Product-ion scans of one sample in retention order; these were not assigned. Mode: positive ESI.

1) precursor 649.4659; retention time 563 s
649.463 = 999 / 647.449 = 299 / 167.070 = 164 / 294.125 = 164 / 378.224 = 152 / 213.064 = 143 / 365.185 = 118 / 211.059 = 106 / 537.321 = 106 / 538.349 = 94

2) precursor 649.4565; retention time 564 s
649.458 = 999 / 647.445 = 301 / 213.076 = 294 / 294.131 = 237 / 589.435 = 177 / 537.332 = 134 / 535.321 = 132 / 477.307 = 118 / 311.063 = 90 / 423.167 = 85

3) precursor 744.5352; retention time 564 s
684.541 = 999 / 685.552 = 768 / 742.565 = 739 / 742.510 = 734 / 632.424 = 728 / 684.421 = 687 / 741.536 = 659 / 742.481 = 659 / 306.167 = 647 / 683.500 = 635

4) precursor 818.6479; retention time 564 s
818.652 = 999 / 706.520 = 554 / 193.139 = 381 / 649.464 = 365 / 649.412 = 346 / 706.475 = 312 / 96.085 = 278 / 650.488 = 257 / 594.401 = 255 / 446.246 = 238

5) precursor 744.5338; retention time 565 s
744.541 = 999 / 308.141 = 272 / 742.534 = 188 / 150.091 = 177 / 264.278 = 151 / 685.502 = 144 / 741.467 = 137 / 632.403 = 133 / 305.183 = 130 / 151.095 = 127

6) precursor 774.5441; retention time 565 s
561.493 = 999 / 116.069 = 785 / 562.464 = 404 / 382.224 = 370 / 184.071 = 320 / 263.229 = 315 / 554.377 = 315 / 383.218 = 307 / 355.050 = 258 / 554.413 = 258

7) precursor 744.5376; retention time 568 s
744.536 = 999 / 308.145 = 165 / 684.501 = 153 / 742.508 = 150 / 632.407 = 81 / 576.256 = 75 / 685.522 = 67 / 601.503 = 63 / 572.387 = 55 / 599.485 = 52

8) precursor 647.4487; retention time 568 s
647.449 = 999 / 535.331 = 447 / 475.299 = 303 / 363.178 = 293 / 257.227 = 270 / 536.322 = 213 / 165.125 = 151 / 211.062 = 145 / 165.053 = 133 / 645.511 = 131

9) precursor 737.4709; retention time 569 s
737.479 = 999 / 599.514 = 190 / 599.469 = 135 / 308.155 = 128 / 234.224 = 127 / 600.511 = 80 / 262.155 = 66 / 276.260 = 65 / 599.584 = 64 / 575.418 = 59

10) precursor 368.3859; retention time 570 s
368.381 = 999 / 284.296 = 445 / 366.382 = 153 / 103.095 = 66 / 270.266 = 61 / 116.103 = 60 / 199.979 = 59 / 270.132 = 59 / 182.156 = 56 / 200.953 = 44

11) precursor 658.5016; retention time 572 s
658.498 = 999 / 656.486 = 460 / 544.358 = 340 / 546.383 = 312 / 547.383 = 212 / 432.234 = 97 / 320.106 = 71 / 545.356 = 58 / 297.182 = 55 / 416.236 = 49

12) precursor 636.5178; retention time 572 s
264.118 = 999 / 262.105 = 376 / 453.214 = 232 / 220.096 = 221 / 190.117 = 199 / 218.118 = 183 / 192.135 = 172 / 236.126 = 161 / 221.101 = 160 / 265.123 = 155

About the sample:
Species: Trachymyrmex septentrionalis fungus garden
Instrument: maXis
Preparation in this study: Fungus gardens extracted with dichloromethane:methanol 2:1; UltiMate 3000 UPLC, Kinetex C18 1.7 um 50x2.1 mm column, maXis Q-TOF, ESI positive.
Sample: extract: dichloromethane-methanol 2:1; method: reverse phase C18, ESI positive, maXis Q-TOF; latitude and longitude as deposited: 33.08 N, 81.77 W; material: fungus garden
Data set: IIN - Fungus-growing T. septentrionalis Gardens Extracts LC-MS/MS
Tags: Trachymyrmex septentrionalis, Fungus-growing ants
